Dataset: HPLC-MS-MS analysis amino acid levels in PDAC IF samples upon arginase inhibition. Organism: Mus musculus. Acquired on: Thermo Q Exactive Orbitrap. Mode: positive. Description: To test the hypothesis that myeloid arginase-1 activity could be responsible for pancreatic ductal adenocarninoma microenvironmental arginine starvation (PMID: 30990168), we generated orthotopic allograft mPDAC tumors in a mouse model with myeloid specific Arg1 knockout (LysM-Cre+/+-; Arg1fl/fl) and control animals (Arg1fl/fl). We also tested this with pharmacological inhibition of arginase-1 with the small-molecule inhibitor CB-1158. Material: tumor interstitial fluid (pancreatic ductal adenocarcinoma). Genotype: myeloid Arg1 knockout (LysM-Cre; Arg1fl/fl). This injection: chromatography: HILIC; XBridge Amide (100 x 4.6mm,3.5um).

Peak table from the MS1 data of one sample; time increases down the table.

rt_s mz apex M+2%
236 494.342 3.9e4 -
236 398.274 3.4e4 -
237 100.039 4.9e4 -
237 86.024 3.5e4 -
239 90.091 3.2e5 -
239 184.073 1.7e5 -
239 264.180 1.2e5 -
239 229.143 1.1e5 -
239 125.000 7.1e4 -
239 216.196 5.4e4 -
239 486.327 4.3e4 -
239 109.101 4.0e4 -
240 402.393 5.6e4 -
240 421.295 4.0e4 -
240 108.057 3.8e4 -
240 186.149 3.6e4 -
240 434.779 3.5e4 -
240 283.154 3.3e4 -
240 328.321 3.2e4 -
242 443.308 6.8e4 -
242 146.117 5.4e4 -
242 219.113 5.2e4 -
242 169.133 4.3e4 -
242 148.043 3.6e4 -
243 326.378 5.3e5 -
243 122.096 3.7e5 -
243 419.169 3.7e5 -
243 212.201 3.2e5 -
243 436.196 2.6e5 -
243 401.159 1.1e5 -
243 283.117 9.8e4 -
243 251.185 9.1e4 -
243 487.334 7.8e4 -
243 465.321 7.8e4 -
245 330.336 5.0e5 -
245 466.174 3.6e5 -
245 285.110 1.5e5 -
245 457.125 9.7e4 -
245 428.284 5.6e4 -
245 472.311 5.3e4 -
245 493.240 4.1e4 -
245 441.151 4.0e4 -
245 289.141 3.7e4 -
245 494.404 3.7e4 -
245 273.168 3.4e4 -
245 384.258 3.4e4 -
245 296.206 3.2e4 -
246 263.200 1.7e5 -
246 414.287 1.0e5 -
246 398.289 4.2e4 -
246 341.148 4.1e4 -
246 233.078 3.7e4 -
248 298.346 7.8e5 -
248 316.321 3.1e5 -
248 458.313 1.2e5 -
248 201.123 9.3e4 -
248 259.176 5.6e4 -
248 360.060 4.1e4 -
248 248.170 3.7e4 -
248 357.121 3.4e4 -
248 110.060 3.3e4 -
249 120.966 8.0e5 -
249 313.321 5.7e5 -
249 246.206 2.2e5 -
249 202.969 2.0e5 -
249 108.081 1.6e5 -
249 436.300 1.6e5 -
249 286.310 1.4e5 -
249 480.326 1.4e5 -
249 488.342 9.9e4 -
249 269.136 9.4e4 -
249 401.086 7.5e4 -
249 444.316 6.4e4 -
249 184.181 5.7e4 -
249 443.276 5.7e4 -
249 465.245 5.4e4 -
249 422.347 5.4e4 -
249 326.254 5.2e4 -
249 220.941 5.1e4 -
249 289.227 5.1e4 -
249 60.064 4.7e4 -
249 153.090 4.5e4 -
249 369.142 4.5e4 -
249 303.120 4.1e4 -
249 490.791 3.8e4 -
249 446.765 3.7e4 -
249 256.175 3.5e4 -
249 81.047 3.5e4 -
249 140.107 3.4e4 -
250 112.896 5.4e5 -
250 96.922 3.1e5 -
250 401.229 2.2e5 -
250 299.139 1.4e5 -
250 468.191 1.1e5 -
250 91.052 1.1e5 -
250 98.919 8.6e4 -
250 110.071 8.5e4 -
250 466.373 7.9e4 -
250 320.206 7.6e4 -
250 351.192 7.5e4 -
250 185.128 6.3e4 -
250 112.062 6.2e4 -
250 122.964 6.1e4 -
250 285.123 6.0e4 -
250 127.073 5.9e4 -
250 198.185 5.5e4 -
250 297.242 5.5e4 -
250 126.077 5.1e4 -
250 317.091 5.0e4 -
250 161.993 4.6e4 -
250 289.928 4.2e4 -
250 245.115 3.9e4 -
250 145.097 3.8e4 -
250 121.974 3.7e4 -
250 160.087 3.6e4 -
250 148.087 3.5e4 -
250 98.071 3.4e4 -
252 288.289 9.5e5 -
252 270.315 7.0e5 -
252 91.053 5.4e5 -
252 429.291 3.0e5 -
252 407.279 2.6e5 -
252 451.305 2.2e5 -
252 485.222 1.9e5 -
252 473.318 1.9e5 -
252 114.892 1.5e5 -
252 76.074 1.5e5 -
252 288.228 1.4e5 -
252 334.310 1.2e5 -
252 404.219 1.2e5 -
252 330.264 1.2e5 -
252 401.193 1.1e5 -
252 101.094 1.1e5 -
252 284.115 8.6e4 -
252 228.159 8.4e4 -
252 451.164 7.4e4 -
252 193.143 6.7e4 -
252 215.125 6.0e4 -
252 94.063 5.9e4 -
252 418.243 5.5e4 -
252 122.071 4.5e4 -
252 117.074 4.4e4 -
252 170.117 3.6e4 -
253 431.177 8.2e5 -
253 469.195 2.6e5 -
253 430.301 1.7e5 -
253 386.275 1.5e5 -
253 342.249 1.3e5 -
253 106.291 9.6e4 -
253 391.188 9.2e4 -
253 445.292 7.1e4 -
253 212.237 6.7e4 -
253 313.237 6.7e4 -
253 137.071 4.2e4 -
255 431.239 7.9e5 -
255 300.289 4.5e5 -
255 218.982 4.1e5 -
255 212.164 3.2e5 -
255 474.326 2.3e5 -
255 215.175 1.9e5 -
255 243.099 1.8e5 -
255 448.266 1.2e5 -
255 248.185 9.9e4 -
255 97.053 9.3e4 -
255 363.178 7.6e4 -
255 194.117 4.0e4 -
256 181.026 9.5e5 -
256 387.180 5.4e5 -
256 258.279 5.4e5 -
256 222.052 4.9e5 -
256 387.254 4.0e5 -
256 299.161 3.7e5 -
256 425.199 2.9e5 -
256 101.095 2.4e5 -
256 495.256 2.3e5 -
256 318.279 2.1e5 -
256 89.059 2.1e5 -
256 242.284 2.0e5 -
256 346.310 1.7e5 -
256 451.229 1.7e5 -
256 343.188 1.6e5 -
256 190.143 1.4e5 -
256 422.284 1.1e5 -
256 89.057 1.1e5 -
256 305.136 1.1e5 -
256 383.682 1.0e5 -
256 284.207 1.0e5 -
256 444.298 7.8e4 -
256 145.122 7.4e4 -
256 282.279 6.8e4 -
256 352.247 6.5e4 -
256 348.274 4.1e4 -
256 166.097 4.0e4 -
258 370.258 8.5e5 29
258 454.292 7.8e5 -
258 396.310 7.7e5 -
258 482.324 7.3e5 -
258 468.308 6.9e5 -
258 464.313 6.6e5 -
258 368.279 6.2e5 -
